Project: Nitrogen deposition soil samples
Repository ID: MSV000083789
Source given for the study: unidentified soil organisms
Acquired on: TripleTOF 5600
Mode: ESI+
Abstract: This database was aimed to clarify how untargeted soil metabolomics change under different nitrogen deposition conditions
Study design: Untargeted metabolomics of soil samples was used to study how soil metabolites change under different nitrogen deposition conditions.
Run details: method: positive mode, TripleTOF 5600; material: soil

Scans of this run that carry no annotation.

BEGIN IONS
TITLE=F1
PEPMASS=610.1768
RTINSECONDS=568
73.0482 151
93.0709 89
135.1160 107
147.0664 128
159.1160 99
221.0869 176
266.9997 311
277.2269 219
281.0490 220
301.1277 114
301.1454 91
355.0705 999
371.0987 127
400.9927 132
413.3791 160
415.0276 80
423.3613 418
431.3793 245
529.4354 91
575.4825 126
593.5046 192
610.1839 211
END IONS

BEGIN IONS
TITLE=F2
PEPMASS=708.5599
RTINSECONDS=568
86.0978 220
199.1816 120
227.1768 77
245.1845 548
358.2780 51
419.3506 91
419.3675 124
427.3542 45
447.3618 322
464.3858 50
465.3709 122
528.4146 62
560.4525 61
578.4498 247
663.5220 66
673.5112 42
690.5206 53
690.5669 92
691.4479 54
691.5261 999
691.5801 48
708.5561 101
END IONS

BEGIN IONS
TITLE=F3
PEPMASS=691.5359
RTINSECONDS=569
86.0972 248
199.1820 240
245.1850 879
358.2830 161
381.2847 138
381.3084 111
381.3781 360
382.3029 387
382.3713 249
382.3928 180
383.4027 194
419.3531 218
419.3820 160
447.3648 999
465.3678 459
532.4742 131
578.4460 136
578.4732 611
647.6248 466
655.5895 109
656.4885 145
673.4868 147
END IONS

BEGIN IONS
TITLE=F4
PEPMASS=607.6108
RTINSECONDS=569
95.0860 67
105.0716 59
109.1052 96
119.0850 56
135.1167 80
139.1124 102
217.1601 68
243.2022 54
293.2137 98
293.2786 49
293.2918 79
298.3086 999
310.3124 544
311.2137 81
313.2940 61
325.2053 62
411.3655 280
429.3711 309
571.5334 55
572.4252 55
589.4496 153
589.4656 181
END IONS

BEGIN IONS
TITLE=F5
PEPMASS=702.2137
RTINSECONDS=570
105.0704 22
131.0855 21
223.0617 21
266.9985 32
281.0528 34
341.0172 64
355.0716 101
355.3013 30
356.2990 22
371.1000 74
384.3277 178
385.3300 350
401.3542 125
402.3564 257
429.0891 64
445.1203 43
665.5965 86
666.6000 999
684.6124 191
END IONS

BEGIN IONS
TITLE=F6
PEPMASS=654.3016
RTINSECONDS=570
95.0865 162
105.0681 153
131.0847 74
149.1349 144
163.0737 287
216.1476 63
277.1224 54
313.2626 95
313.2791 57
325.1465 58
355.2088 71
382.3840 63
423.3621 66
479.3786 258
601.4435 105
618.5540 133
619.4378 80
619.5104 120
619.5380 107
636.4353 108
636.5458 108
654.2992 999
END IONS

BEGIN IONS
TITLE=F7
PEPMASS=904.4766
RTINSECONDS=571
120.0807 47
159.0865 29
189.1026 29
276.2662 31
315.1161 32
331.1960 36
364.1659 29
460.3325 507
541.2626 168
542.2231 79
542.2548 999
574.2881 157
601.4547 83
689.3277 331
723.5874 33
851.6039 36
869.3996 27
869.6266 135
872.4420 333
886.4913 27
886.6868 36
904.4796 839
END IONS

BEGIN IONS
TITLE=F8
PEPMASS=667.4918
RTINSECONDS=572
95.0824 34
215.1822 34
227.1286 79
277.2221 39
291.1949 30
337.2682 118
340.9984 32
384.3234 80
385.3202 69
385.3412 35
386.3535 104
403.3622 35
423.3583 999
532.3924 68
614.4930 87
632.4913 330
649.4839 194
649.5823 112
649.6069 45
649.6549 209
650.4891 45
667.4940 280
END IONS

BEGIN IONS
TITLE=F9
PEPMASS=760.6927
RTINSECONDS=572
105.0710 24
145.1018 21
353.2865 25
355.3041 111
367.2996 60
384.3258 718
401.3491 383
665.5937 999
666.5963 33
683.5707 43
683.6086 156
684.6107 34
701.6108 453
725.5579 31
743.5460 27
760.6838 151
END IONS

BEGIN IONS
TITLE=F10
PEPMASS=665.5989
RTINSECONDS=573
86.0963 49
105.0704 52
131.0835 42
231.1766 56
293.2177 63
294.2163 129
337.2697 49
364.3571 86
366.3590 47
368.2480 43
381.3848 282
383.3971 207
384.3260 537
401.3547 289
407.3626 66
435.3554 59
552.4282 43
566.4520 49
630.4601 225
647.6415 999
647.6889 58
665.5919 701
END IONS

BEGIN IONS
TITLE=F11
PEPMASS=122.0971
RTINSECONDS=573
41.0414 41
51.0260 37
53.0411 66
55.0571 17
65.0391 57
66.0473 40
77.0390 337
78.0342 65
78.0490 15
79.0545 385
80.0494 34
80.0611 20
81.0711 39
91.0612 12
92.0494 48
93.0677 14
94.0657 33
105.0667 15
106.0646 313
107.0711 173
120.0794 135
122.0951 999
END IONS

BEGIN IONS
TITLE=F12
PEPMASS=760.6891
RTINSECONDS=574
355.3035 33
367.2943 29
384.2907 37
384.3249 432
385.3202 25
401.3522 319
463.3765 24
463.4119 27
665.5955 999
683.5926 80
683.6331 99
700.5550 27
701.6163 372
739.5574 55
END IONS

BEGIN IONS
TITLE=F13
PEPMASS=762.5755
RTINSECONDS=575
280.2628 160
292.2675 168
355.2993 125
355.3208 132
367.3042 117
384.3247 999
385.3327 137
401.3455 261
401.3639 174
402.3549 116
546.4845 386
564.4935 398
564.5118 110
665.5656 247
665.6044 538
666.5889 120
667.5826 120
667.6078 157
701.6021 108
703.6098 200
709.5145 139
726.5375 258
END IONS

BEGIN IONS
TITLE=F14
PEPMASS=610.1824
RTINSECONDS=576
95.0855 42
121.1017 53
133.1014 47
147.1185 64
149.1294 40
159.1166 51
213.1634 55
217.1964 45
221.0801 120
255.2044 77
266.9972 181
281.0453 110
298.3092 39
355.0674 529
355.1075 39
395.3636 721
400.9832 66
413.3489 73
413.3751 999
592.4399 49
592.5237 184
610.1909 249
END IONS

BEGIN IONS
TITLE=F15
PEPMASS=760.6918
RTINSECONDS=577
184.0708 20
355.3012 42
384.3260 284
401.3498 243
665.5940 999
683.5634 26
683.6032 166
683.6276 49
683.6538 34
689.5615 59
701.6178 590
724.5826 22
END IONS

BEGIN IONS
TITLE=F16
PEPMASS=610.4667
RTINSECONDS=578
95.0863 41
119.0809 28
151.1487 31
161.1280 24
173.1309 71
187.1485 39
201.1605 41
213.1656 61
241.1919 27
247.2453 30
255.2219 31
279.2414 37
281.0496 102
355.0699 105
395.3698 530
413.3764 999
424.3700 27
556.5054 38
574.4987 46
575.4938 54
592.4752 55
592.5137 70
END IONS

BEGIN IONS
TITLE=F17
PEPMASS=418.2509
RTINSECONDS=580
46.0683 216
83.0491 373
101.0613 198
107.0754 94
109.1011 63
111.0460 668
119.0508 132
129.0551 789
149.0256 111
183.1031 472
191.1113 42
201.1121 963
329.1476 83
401.2076 999
418.2567 62
END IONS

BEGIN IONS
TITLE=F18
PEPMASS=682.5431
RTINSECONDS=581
100.1129 42
217.1559 39
364.3566 44
365.3627 61
381.3864 87
382.3875 259
383.2442 24
449.3745 39
493.3835 36
645.6274 22
646.6312 999
664.6429 271
665.5230 111
END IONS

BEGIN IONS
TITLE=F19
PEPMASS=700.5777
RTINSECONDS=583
105.0710 54
283.2101 28
339.2963 38
383.3062 47
384.3264 379
385.3257 64
401.3494 409
405.3492 31
493.3968 37
533.4181 59
619.4882 26
619.5126 31
647.4989 50
664.5798 181
665.5047 51
665.5969 999
682.5559 46
682.5850 40
682.6107 92
683.6005 226
683.6500 38
700.5781 87
END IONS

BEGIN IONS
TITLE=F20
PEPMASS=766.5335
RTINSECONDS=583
133.1049 248
155.1107 214
165.1272 221
291.1952 220
384.3407 591
389.3397 255
395.3646 342
401.3523 603
421.3622 265
423.3186 266
423.3602 974
550.4778 404
569.4877 411
586.4785 313
665.6001 999
730.5453 582
731.4373 699
731.5353 349
731.5631 349
748.6119 353
749.4971 353
749.5474 353
END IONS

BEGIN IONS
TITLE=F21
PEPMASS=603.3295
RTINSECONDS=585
95.0879 51
107.0879 72
171.1045 102
219.2081 102
243.2110 148
261.2205 146
339.1078 72
339.1284 112
341.0999 105
343.1145 947
365.0936 305
367.1173 141
383.1149 68
487.2027 57
501.2120 58
501.2416 174
503.2399 233
557.3122 82
567.3233 82
585.3175 999
585.4647 147
603.3218 330
END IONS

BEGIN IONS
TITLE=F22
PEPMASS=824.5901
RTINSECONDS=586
121.1003 40
207.1724 37
225.1479 46
225.1818 39
265.1824 25
307.2297 36
325.2408 28
335.2569 38
373.2311 30
423.3520 53
429.3028 32
447.3147 54
529.3837 36
641.5087 52
753.5374 99
771.5037 43
771.5331 150
771.6430 57
789.5506 999
807.5796 73
807.5916 29
824.5830 59
END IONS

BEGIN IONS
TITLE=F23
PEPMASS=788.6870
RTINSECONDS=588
184.0721 35
360.3235 999
433.4041 60
451.3611 135
451.4142 48
572.5066 43
590.5082 61
717.5658 24
735.5664 34
735.6157 76
752.5331 25
753.5236 35
753.5754 67
788.6810 61
END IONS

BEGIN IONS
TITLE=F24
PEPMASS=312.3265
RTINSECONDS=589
41.0421 36
43.0572 66
55.0558 18
57.0713 83
69.0708 38
71.0867 43
74.0609 69
83.0852 27
85.1017 21
88.0759 222
97.1006 16
100.0752 17
102.0911 167
116.1061 48
130.1220 31
144.1383 20
158.1532 17
172.1681 19
186.1838 17
228.2320 18
242.2450 17
312.3228 999
END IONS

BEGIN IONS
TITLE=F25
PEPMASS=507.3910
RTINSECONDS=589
82.0651 28
83.0845 28
88.0740 29
88.0803 44
94.0654 53
116.9656 67
195.0350 87
220.1673 680
262.2161 702
286.2426 105
297.1935 107
304.2679 999
312.3242 193
339.2412 57
507.3900 893
END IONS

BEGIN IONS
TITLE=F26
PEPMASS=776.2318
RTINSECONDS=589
73.0484 50
147.0666 49
207.0305 48
221.0865 38
223.0633 136
266.9989 235
281.0515 501
297.0827 112
303.3066 46
321.3177 41
338.3431 100
341.0193 452
355.0714 999
371.1022 784
389.1106 39
415.0384 64
429.0879 414
445.1217 379
503.1058 313
519.1381 80
741.1951 192
776.2330 336
END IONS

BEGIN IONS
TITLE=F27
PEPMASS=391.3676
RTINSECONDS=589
69.0701 39
71.0865 32
80.0502 118
105.0706 45
107.0485 76
108.0511 54
120.0885 33
121.0635 49
133.0639 160
134.0652 87
147.0797 57
148.0887 30
149.0222 999
157.0694 27
163.0729 47
164.0770 44
167.0324 59
181.0877 27
182.0838 51
251.1399 27
266.1570 47
374.1844 41
END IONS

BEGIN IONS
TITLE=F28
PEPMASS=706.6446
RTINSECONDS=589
97.1004 48
121.0660 166
121.0977 62
123.1167 111
147.1149 52
151.1455 90
217.1578 56
261.2575 74
312.3210 91
369.3076 130
377.3945 110
394.3257 198
395.1839 343
395.2968 54
395.3321 999
554.3712 51
653.5768 131
671.4888 189
688.6202 127
689.5009 142
689.5403 135
706.6376 679
END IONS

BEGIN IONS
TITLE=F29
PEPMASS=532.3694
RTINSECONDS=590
81.0721 65
95.0870 23
100.1156 72
105.0702 98
116.9657 78
147.0413 29
195.0356 999
497.3888 214
497.4109 107
514.4196 217
515.3571 163
515.4227 109
END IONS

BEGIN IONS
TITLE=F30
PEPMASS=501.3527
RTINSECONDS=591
81.0740 77
95.0863 41
111.1138 45
123.1166 118
165.0491 109
235.0587 65
465.3691 92
466.3965 92
483.4282 140
501.3599 999
END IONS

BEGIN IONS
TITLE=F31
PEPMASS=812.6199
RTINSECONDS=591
259.1790 330
299.2501 376
338.3434 330
363.1680 390
447.4072 487
475.3121 558
521.3209 234
589.4893 745
617.5109 572
723.5602 275
731.5303 623
736.4819 278
736.5954 278
759.5607 494
759.6134 353
776.6212 784
777.4941 214
777.5364 785
777.5777 785
777.6181 999
794.6169 216
795.5880 685
END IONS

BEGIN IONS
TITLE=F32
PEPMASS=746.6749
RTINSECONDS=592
355.3010 24
384.3245 376
384.3590 22
385.3201 23
401.3537 251
665.5939 999
683.5700 21
683.6072 200
693.6207 37
701.6184 491
702.6230 29
729.6527 95
746.6825 43
END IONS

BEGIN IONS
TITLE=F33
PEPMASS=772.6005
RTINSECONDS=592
80.0495 119
86.0947 142
245.1876 360
399.3584 113
421.3567 75
421.3763 125
427.2784 101
449.3710 274
457.3961 69
466.3965 70
467.3624 105
580.4700 244
592.4915 79
693.5452 999
701.6021 86
719.5620 152
719.6127 131
736.6755 66
737.5269 110
737.5959 66
755.5508 312
772.6083 271
END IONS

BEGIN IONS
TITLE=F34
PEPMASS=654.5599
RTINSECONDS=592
109.1004 284
111.1175 157
123.1126 165
133.0648 171
161.0668 471
163.0735 442
199.1131 210
201.0921 281
251.2052 235
282.2906 499
293.2181 254
323.2218 267
325.1385 268
601.4253 486
601.4807 486
601.5049 911
619.5318 370
636.4759 999
636.5074 375
636.5387 875
637.5725 500
654.5514 253
END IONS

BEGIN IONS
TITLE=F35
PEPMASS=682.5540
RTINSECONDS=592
100.1130 44
364.3605 57
365.3623 59
381.3821 117
382.3871 263
646.6315 999
664.5697 41
664.6415 268
END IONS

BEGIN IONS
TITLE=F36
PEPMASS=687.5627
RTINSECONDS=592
100.1144 96
133.0950 112
365.3480 113
381.3844 837
382.3761 209
382.3962 147
385.3202 105
385.3394 158
386.3360 348
387.3485 549
387.3615 106
401.3489 108
404.3730 389
597.5140 131
646.6242 533
646.6551 409
651.5800 355
669.4921 139
669.6145 999
670.6237 361
682.6359 112
687.5666 427
END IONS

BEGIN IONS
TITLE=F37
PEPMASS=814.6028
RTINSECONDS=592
80.0604 25
125.0952 27
184.0699 28
265.1836 25
361.2711 65
384.3194 40
429.2961 43
443.3151 65
447.3107 72
447.3309 29
461.3258 293
461.3423 44
479.3324 82
717.5537 37
729.5274 88
729.5662 28
743.5816 84
747.5280 234
747.5620 37
761.5464 28
796.6238 126
814.6075 999
END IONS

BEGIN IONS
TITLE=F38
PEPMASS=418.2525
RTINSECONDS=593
46.0673 253
55.0594 27
80.0516 122
83.0518 50
95.0883 53
101.0611 55
105.0731 37
111.0431 249
129.0524 288
147.0635 66
183.1044 148
191.1064 101
201.1104 721
329.1596 99
382.3629 143
401.2129 999
END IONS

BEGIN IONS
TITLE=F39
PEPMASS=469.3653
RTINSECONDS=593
69.0725 6
81.0721 12
83.0837 7
95.0871 11
108.0929 11
111.1198 6
123.1150 12
137.1291 9
329.1866 9
409.3210 16
415.4389 5
434.4079 44
451.3830 75
451.4490 11
469.3633 999
END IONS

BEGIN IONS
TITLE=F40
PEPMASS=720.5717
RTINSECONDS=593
384.3259 103
385.3303 220
386.3331 177
401.3546 57
402.3516 193
403.3589 91
403.3794 23
639.5060 31
666.5899 32
666.6511 47
667.5140 21
667.6014 999
685.5905 61
685.6182 208
702.5673 42
702.6169 26
703.5068 35
703.5498 29
703.6294 467
720.5616 100
END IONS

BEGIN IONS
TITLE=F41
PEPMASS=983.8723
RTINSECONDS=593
384.3258 145
385.3372 23
386.3295 35
401.3544 192
665.6003 999
667.6323 60
668.5695 20
683.6126 127
947.8411 63
948.6855 24
965.8654 167
983.8773 871
END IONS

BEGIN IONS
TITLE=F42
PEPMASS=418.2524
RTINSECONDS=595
46.0680 209
55.0572 132
83.0553 54
95.0835 39
101.0623 120
111.0436 460
129.0554 541
183.0958 134
183.1140 54
191.1070 165
201.1168 999
329.1701 36
401.2144 596
END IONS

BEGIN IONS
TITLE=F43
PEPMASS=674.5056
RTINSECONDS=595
105.0696 94
165.0920 140
173.1307 76
177.1298 76
203.1102 65
311.2533 101
313.2825 81
358.3148 596
375.3326 412
384.3297 157
401.3630 345
415.2161 117
429.1973 71
559.4846 109
621.4706 172
621.5363 258
639.4600 508
639.5010 203
639.5369 174
639.5521 144
639.5811 999
657.5845 147
END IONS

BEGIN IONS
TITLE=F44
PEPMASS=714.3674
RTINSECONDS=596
133.0651 96
147.0804 82
163.0765 306
221.0998 70
255.1986 67
264.2837 102
269.1143 86
279.2390 70
282.2730 88
307.1379 73
325.1528 141
351.3212 59
407.3688 126
439.2949 87
660.5957 161
669.6190 161
678.5807 340
678.6127 999
696.5759 96
696.5994 219
696.6270 646
714.3707 167
END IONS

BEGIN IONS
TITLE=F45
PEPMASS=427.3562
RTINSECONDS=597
55.0549 324
69.0714 386
71.0898 107
81.0710 178
83.0860 999
95.0847 137
109.1003 147
121.1011 218
131.0844 97
147.1173 137
173.1312 167
177.0892 113
179.0005 170
205.1927 162
271.1948 93
271.2087 233
271.2195 93
289.2158 360
355.2986 106
392.3822 168
409.3449 629
410.4163 172
END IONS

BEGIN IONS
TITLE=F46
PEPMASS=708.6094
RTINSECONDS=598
119.0894 18
135.1192 15
201.1674 18
203.1828 12
217.1560 25
245.1821 7
396.3371 17
406.3367 17
423.2998 77
510.4364 19
510.4604 28
528.4305 19
528.4645 216
546.4637 93
546.4860 49
607.3834 31
672.6164 33
672.6428 16
690.5859 105
708.6041 999
END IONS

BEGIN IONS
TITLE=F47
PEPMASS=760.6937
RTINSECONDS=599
355.3052 45
367.2963 52
367.3222 21
384.3257 336
401.3501 298
665.5948 999
683.6027 241
701.6142 605
707.6012 25
725.6082 20
742.6065 41
END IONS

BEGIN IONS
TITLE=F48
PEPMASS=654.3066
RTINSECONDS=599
93.0683 39
105.0684 74
109.1001 38
121.0980 35
122.0984 35
133.0650 60
145.0670 120
147.0771 97
159.0794 50
163.0751 214
177.0921 43
221.0854 36
351.1577 75
473.4001 52
601.4641 78
618.4993 159
618.5660 119
619.4473 80
619.4991 319
636.5605 61
636.5851 161
654.3086 999
END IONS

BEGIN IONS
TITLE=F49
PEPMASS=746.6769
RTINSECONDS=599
355.3022 27
384.3258 335
401.3528 293
665.5972 999
666.5875 38
683.6058 152
693.6205 30
701.6168 486
746.6797 49
END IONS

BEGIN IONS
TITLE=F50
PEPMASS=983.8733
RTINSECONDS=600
355.3004 22
384.3246 172
384.3518 23
386.3324 50
401.3510 207
665.5947 848
667.6006 46
683.6139 117
947.8206 18
947.8441 54
947.8703 24
965.8472 270
965.9037 31
983.8724 999
END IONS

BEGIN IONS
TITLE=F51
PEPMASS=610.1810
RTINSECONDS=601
73.0479 119
147.0629 135
165.0911 223
221.0889 273
267.0043 339
281.0519 203
295.1003 67
326.9741 105
335.2572 142
353.2573 146
355.0514 145
355.0699 999
400.9772 126
415.0352 118
431.3841 301
557.5065 160
575.4438 208
575.4691 326
592.5368 378
593.4681 271
593.5082 71
610.1884 548
END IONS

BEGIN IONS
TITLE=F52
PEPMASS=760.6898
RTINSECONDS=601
355.2989 41
367.3049 21
384.3242 234
401.3535 240
401.3803 22
593.4365 20
665.5933 999
683.5958 206
701.6144 591
725.5872 34
725.6271 47
742.6019 82
760.6996 48
END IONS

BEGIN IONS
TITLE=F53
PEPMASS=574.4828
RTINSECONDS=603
81.0694 71
85.1027 24
95.0875 52
109.0990 263
133.0859 31
147.1182 32
161.1294 67
215.1311 78
299.2703 412
381.3557 207
411.3713 107
521.4241 121
521.4521 544
539.4470 461
539.4648 246
539.5051 92
556.4665 999
END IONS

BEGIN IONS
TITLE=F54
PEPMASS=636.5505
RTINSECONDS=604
121.1053 102
125.0972 138
171.1004 202
185.1325 210
213.1659 120
215.1917 121
340.2866 152
341.3276 114
395.3574 509
395.3732 999
408.3550 83
413.3843 878
583.4476 149
583.4912 349
600.4681 404
600.5166 152
601.4559 152
601.4775 455
601.5200 101
618.4469 385
618.4805 615
619.6138 359
END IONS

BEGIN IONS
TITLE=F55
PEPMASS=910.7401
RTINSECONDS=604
80.0530 25
99.1177 27
149.0178 100
167.0303 212
307.1891 144
429.3484 57
429.3770 908
447.3319 116
447.3466 867
519.2593 125
519.3055 343
797.4960 308
797.5317 999
839.6313 238
847.5222 159
857.5787 241
857.6222 160
END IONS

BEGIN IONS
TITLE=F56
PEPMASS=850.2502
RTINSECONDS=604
73.0488 40
207.0357 44
223.0627 122
267.0006 157
281.0480 244
297.0808 101
326.9570 41
341.0157 313
353.9387 37
355.0688 999
371.0997 637
384.3271 52
415.0306 58
429.0865 382
445.1160 403
503.0993 118
519.1462 78
577.1269 46
647.6266 34
815.2036 130
833.5381 42
850.2440 504
END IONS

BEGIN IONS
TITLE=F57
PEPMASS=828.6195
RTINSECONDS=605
125.0962 27
265.1829 23
301.2222 32
319.2317 25
407.3065 53
407.3305 35
425.2996 50
443.3227 131
447.3662 22
461.3257 676
479.3337 33
725.5064 25
725.5502 19
740.5272 25
740.5964 44
743.5291 28
743.5543 163
757.5473 25
761.5100 32
761.5614 285
793.5676 50
828.6191 999
END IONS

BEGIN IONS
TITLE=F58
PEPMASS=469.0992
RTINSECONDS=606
80.0522 8
98.9861 9
121.1032 20
123.1174 5
329.1676 25
329.1784 8
451.4314 20
469.0988 999
END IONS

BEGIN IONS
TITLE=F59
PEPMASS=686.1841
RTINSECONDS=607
105.0689 70
223.0589 50
262.2499 51
281.0528 111
341.0137 68
355.0708 281
371.0946 47
384.3324 116
385.3295 288
386.3391 440
387.3416 247
401.3521 143
402.3464 154
403.3626 126
404.3670 164
667.6041 212
668.5078 100
668.5637 114
668.6167 999
668.6848 109
669.6117 63
669.6235 63
END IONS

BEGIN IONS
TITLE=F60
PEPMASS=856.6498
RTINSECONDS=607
204.1240 29
250.2538 32
658.5651 128
658.5778 128
658.5905 26
676.5760 491
676.5986 388
687.4946 52
687.6020 52
687.6539 157
694.5906 999
694.6403 79
785.6107 112
803.5987 57
821.6021 29
856.6465 453
END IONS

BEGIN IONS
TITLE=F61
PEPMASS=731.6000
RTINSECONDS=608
384.3254 71
385.3231 74
385.3400 29
386.3325 51
387.3534 58
401.3538 66
402.3563 39
403.3602 30
441.3810 28
641.5554 33
659.5570 34
667.5961 42
668.6136 245
668.6458 38
677.5815 60
686.6348 167
695.6120 78
695.6416 134
705.5850 999
713.5614 44
713.6071 92
731.5952 66
END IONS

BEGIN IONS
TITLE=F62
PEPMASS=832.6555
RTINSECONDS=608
80.0498 40
85.0658 41
195.0397 156
241.2173 104
384.3228 263
620.5905 445
620.6355 111
638.6323 226
779.6128 125
797.5507 379
797.6342 189
815.5851 64
815.6779 191
832.6517 999
END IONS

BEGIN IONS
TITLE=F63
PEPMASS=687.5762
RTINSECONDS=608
105.0697 114
133.1043 88
307.2224 156
321.2347 104
321.2507 80
385.3288 97
386.3386 211
387.3486 282
388.3402 79
403.3604 108
579.5197 86
597.4985 87
597.5250 381
615.5403 276
633.5561 180
652.5278 91
669.4925 255
669.5430 140
669.6009 999
669.6299 380
670.6188 81
670.6448 116
END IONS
